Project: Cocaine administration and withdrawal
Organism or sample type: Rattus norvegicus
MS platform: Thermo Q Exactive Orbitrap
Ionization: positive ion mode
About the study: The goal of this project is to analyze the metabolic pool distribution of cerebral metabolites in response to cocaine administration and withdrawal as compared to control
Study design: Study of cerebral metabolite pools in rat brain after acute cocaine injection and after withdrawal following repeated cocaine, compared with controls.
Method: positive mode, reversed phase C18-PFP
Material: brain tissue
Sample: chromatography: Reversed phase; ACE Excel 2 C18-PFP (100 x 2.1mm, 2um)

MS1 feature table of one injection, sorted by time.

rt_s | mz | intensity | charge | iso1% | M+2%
328 | 272.3 | 1.1e5 | 1 | 31 | -
328 | 287.3 | 4.1e4 | - | - | -
328 | 621.2 | 3.7e4 | - | - | -
328 | 550.3 | 3.4e4 | - | - | -
328 | 251.2 | 3.0e4 | - | - | -
328 | 662.4 | 2.9e4 | - | - | -
328 | 605.6 | 1.1e5 | - | - | -
328 | 264.4 | 1.1e5 | - | - | -
328 | 280.3 | 9.9e4 | - | - | -
328 | 607.3 | 9.5e4 | - | - | -
328 | 566.2 | 8.7e4 | - | - | -
328 | 606.3 | 8.2e4 | - | - | -
328 | 569.3 | 6.9e4 | - | - | -
328 | 663.3 | 6.0e4 | - | - | -
328 | 265.0 | 5.8e4 | - | - | -
328 | 615.2 | 5.2e4 | 1 | 45 | -
328 | 469.4 | 5.1e4 | - | - | -
328 | 570.4 | 5.1e4 | - | - | -
328 | 573.4 | 4.7e4 | - | - | -
328 | 285.3 | 4.3e4 | - | - | -
328 | 389.1 | 3.9e4 | - | - | -
328 | 284.3 | 3.7e4 | - | - | -
328 | 701.6 | 2.9e4 | - | - | -
328 | 680.0 | 5.1e4 | - | - | -
328 | 584.9 | 3.9e4 | - | - | -
328 | 578.4 | 3.7e4 | - | - | -
329 | 375.4 | 1.4e5 | - | - | -
329 | 726.4 | 4.7e4 | - | - | -
329 | 353.4 | 3.6e4 | - | - | -
329 | 490.1 | 3.4e4 | - | - | -
330 | 634.3 | 3.6e4 | - | - | -
330 | 462.2 | 3.4e4 | - | - | -
330 | 197.0 | 3.9e4 | - | - | -
330 | 243.0 | 3.3e4 | - | - | -
330 | 513.6 | 3.0e4 | - | - | -
330 | 629.4 | 2.9e4 | - | - | -
330 | 328.2 | 3.2e4 | - | - | -
330 | 274.7 | 3.1e4 | - | - | -
330 | 171.2 | 2.8e4 | - | - | -
331 | 642.3 | 1.2e5 | 1 | 57 | 21
331 | 332.1 | 1.1e5 | - | - | -
331 | 351.3 | 1.0e5 | 1 | 36 | -
331 | 114.2 | 6.7e4 | - | - | -
331 | 345.4 | 6.1e4 | - | - | -
331 | 329.2 | 4.9e4 | - | - | -
331 | 333.1 | 4.8e4 | - | - | -
331 | 394.6 | 4.7e4 | - | - | -
331 | 476.9 | 3.3e4 | - | - | -
331 | 510.4 | 3.3e4 | - | - | -
331 | 431.2 | 3.2e4 | - | - | -
331 | 311.3 | 3.1e4 | - | - | -
331 | 496.4 | 8.3e4 | 1 | 53 | -
331 | 420.1 | 6.2e4 | 1 | 38 | -
331 | 425.4 | 4.7e4 | - | - | -
331 | 518.4 | 4.1e4 | - | - | -
331 | 424.3 | 3.7e4 | - | - | -
331 | 287.3 | 3.6e4 | - | - | -
331 | 468.2 | 3.2e4 | - | - | -
331 | 381.3 | 3.0e4 | - | - | -
331 | 429.4 | 3.0e4 | - | - | -
331 | 426.4 | 2.9e4 | - | - | -
332 | 315.1 | 7.2e4 | - | - | -
332 | 292.1 | 6.7e4 | 1 | 28 | -
332 | 297.3 | 5.1e4 | - | - | -
332 | 337.3 | 4.6e4 | 1 | 32 | -
332 | 454.3 | 4.2e4 | - | - | -
332 | 380.3 | 4.0e4 | - | - | -
332 | 882.9 | 3.5e4 | - | - | -
332 | 330.2 | 7.0e4 | - | - | -
332 | 336.2 | 3.8e4 | - | - | -
333 | 680.4 | 5.8e4 | - | - | -
333 | 379.3 | 5.8e4 | - | - | -
333 | 959.4 | 4.6e4 | - | - | -
333 | 679.1 | 4.4e4 | - | - | -
333 | 851.9 | 2.9e4 | - | - | -
333 | 325.3 | 1.4e5 | 1 | 15 | -
333 | 300.4 | 9.4e4 | - | - | -
333 | 544.4 | 9.3e4 | 1 | 41 | 18
333 | 638.2 | 8.2e4 | - | - | -
333 | 641.4 | 7.4e4 | - | - | -
333 | 160.4 | 4.8e4 | - | - | -
333 | 303.2 | 4.5e4 | - | - | -
333 | 283.1 | 4.2e4 | - | - | -
333 | 658.5 | 4.2e4 | - | - | -
333 | 665.5 | 4.2e4 | - | - | -
333 | 270.5 | 4.0e4 | - | - | -
333 | 693.1 | 3.3e4 | - | - | -
333 | 317.2 | 3.1e4 | - | - | -
333 | 677.3 | 3.0e4 | - | - | -
334 | 576.6 | 1.1e5 | - | - | -
334 | 105.0 | 5.7e4 | - | - | -
334 | 760.5 | 5.0e4 | 1 | 44 | -
334 | 852.6 | 4.1e4 | - | - | -
334 | 615.5 | 3.1e4 | - | - | -
334 | 355.2 | 3.0e4 | - | - | -
335 | 296.1 | 1.2e5 | - | - | -
335 | 422.2 | 8.9e4 | 1 | 31 | -
335 | 427.4 | 5.1e4 | 1 | 44 | -
335 | 335.3 | 3.9e4 | - | - | -
335 | 341.3 | 3.6e4 | - | - | -
335 | 512.4 | 3.1e4 | - | - | -
335 | 718.3 | 7.9e4 | 1 | 65 | -
335 | 301.2 | 6.4e4 | - | - | -
335 | 279.2 | 3.9e4 | - | - | -
335 | 635.3 | 3.1e4 | - | - | -
335 | 474.3 | 2.8e4 | - | - | -
336 | 256.8 | 1.1e5 | 1 | 15 | -
336 | 268.8 | 4.5e4 | - | - | -
336 | 540.1 | 4.2e4 | - | - | -
336 | 461.5 | 4.1e4 | - | - | -
336 | 662.5 | 3.4e4 | - | - | -
336 | 555.5 | 2.9e4 | - | - | -
337 | 282.6 | 7.4e4 | - | - | -
337 | 256.2 | 6.2e4 | - | - | -
337 | 96.4 | 6.4e4 | - | - | -
337 | 398.2 | 5.6e4 | - | - | -
338 | 346.2 | 1.2e5 | - | - | -
338 | 167.1 | 1.0e5 | - | - | -
338 | 752.4 | 4.1e4 | - | - | -
338 | 553.2 | 3.7e4 | - | - | -
338 | 350.3 | 3.3e4 | - | - | -
338 | 568.3 | 3.1e4 | - | - | -
338 | 717.3 | 3.1e4 | - | - | -
338 | 490.3 | 2.9e4 | - | - | -
338 | 580.6 | 2.9e4 | - | - | -
338 | 351.3 | 8.6e4 | - | - | -
338 | 343.0 | 8.4e4 | - | - | -
338 | 341.0 | 7.6e4 | - | - | -
338 | 344.2 | 6.1e4 | - | - | -
338 | 352.3 | 5.6e4 | - | - | -
338 | 563.2 | 5.5e4 | - | - | -
338 | 363.2 | 4.6e4 | - | - | -
338 | 325.3 | 4.5e4 | - | - | -
338 | 875.6 | 4.4e4 | - | - | -
338 | 573.3 | 4.3e4 | - | - | -
338 | 345.1 | 4.2e4 | - | - | -
338 | 565.2 | 4.2e4 | - | - | -
338 | 874.6 | 4.2e4 | - | - | -
338 | 876.5 | 4.1e4 | - | - | -
338 | 648.4 | 4.0e4 | - | - | -
338 | 571.2 | 4.0e4 | - | - | -
338 | 463.9 | 3.5e4 | - | - | -
338 | 887.5 | 3.4e4 | 1 | 75 | -
338 | 562.2 | 3.4e4 | - | - | -
338 | 572.1 | 2.8e4 | - | - | -
338 | 881.7 | 7.3e4 | - | - | -
338 | 342.2 | 7.0e4 | - | - | -
338 | 334.0 | 4.0e4 | - | - | -
338 | 464.4 | 3.9e4 | - | - | -
338 | 647.7 | 3.6e4 | - | - | -
338 | 864.7 | 3.4e4 | 1 | 64 | -
338 | 892.2 | 2.9e4 | - | - | -
338 | 445.3 | 2.9e4 | - | - | -
338 | 481.0 | 2.9e4 | - | - | -
338 | 657.4 | 2.9e4 | - | - | -
339 | 353.4 | 8.6e4 | - | - | -
339 | 708.2 | 5.8e4 | 1 | 67 | -
339 | 356.2 | 5.5e4 | - | - | -
339 | 710.2 | 4.8e4 | 1 | 64 | -
339 | 336.4 | 3.7e4 | - | - | -
339 | 465.2 | 3.1e4 | - | - | -
339 | 327.3 | 8.7e4 | 1 | 33 | 30
339 | 331.2 | 5.1e4 | - | - | -
339 | 682.2 | 3.9e4 | - | - | -
339 | 652.6 | 3.5e4 | - | - | -
339 | 367.3 | 3.1e4 | - | - | -
340 | 305.3 | 4.8e4 | - | - | -
340 | 347.3 | 4.7e4 | - | - | -
340 | 500.5 | 3.6e4 | - | - | -
340 | 612.4 | 3.4e4 | - | - | -
340 | 468.2 | 2.9e4 | - | - | -
341 | 882.1 | 4.4e4 | - | - | -
341 | 786.6 | 3.4e4 | - | - | -
341 | 579.6 | 3.2e4 | - | - | -
341 | 471.4 | 3.2e4 | - | - | -
341 | 228.2 | 3.1e4 | - | - | -
341 | 735.8 | 1.2e5 | 1 | 32 | -
341 | 878.7 | 1.2e5 | 1 | 57 | 25
341 | 614.2 | 1.0e5 | 1 | 53 | 27
341 | 476.5 | 5.1e4 | 1 | 43 | -
341 | 974.7 | 4.4e4 | 1 | 58 | -
341 | 733.4 | 4.0e4 | - | - | -
341 | 303.2 | 4.0e4 | - | - | -
341 | 345.2 | 3.7e4 | - | - | -
341 | 622.7 | 3.4e4 | - | - | -
341 | 366.5 | 2.9e4 | - | - | -
341 | 928.7 | 2.9e4 | - | - | -
341 | 656.5 | 2.8e4 | - | - | -
342 | 373.4 | 7.7e4 | - | - | -
342 | 613.6 | 7.5e4 | - | - | -
342 | 337.3 | 6.5e4 | 1 | 32 | -
342 | 298.2 | 5.1e4 | - | - | -
342 | 281.2 | 3.8e4 | - | - | -
342 | 339.3 | 3.8e4 | - | - | -
342 | 365.3 | 3.7e4 | - | - | -
342 | 665.6 | 3.6e4 | - | - | -
342 | 502.2 | 2.8e4 | - | - | -
342 | 900.7 | 7.1e4 | 1 | 66 | -
342 | 566.2 | 6.5e4 | - | - | -
342 | 315.1 | 6.3e4 | - | - | -
